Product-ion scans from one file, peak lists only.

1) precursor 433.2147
| ProductMz | Int. % |
| :-: | :-: |
| 383.2147 | 5.1 |
| 382.2118 | 28.5 |
| 381.2084 | 100.0 |
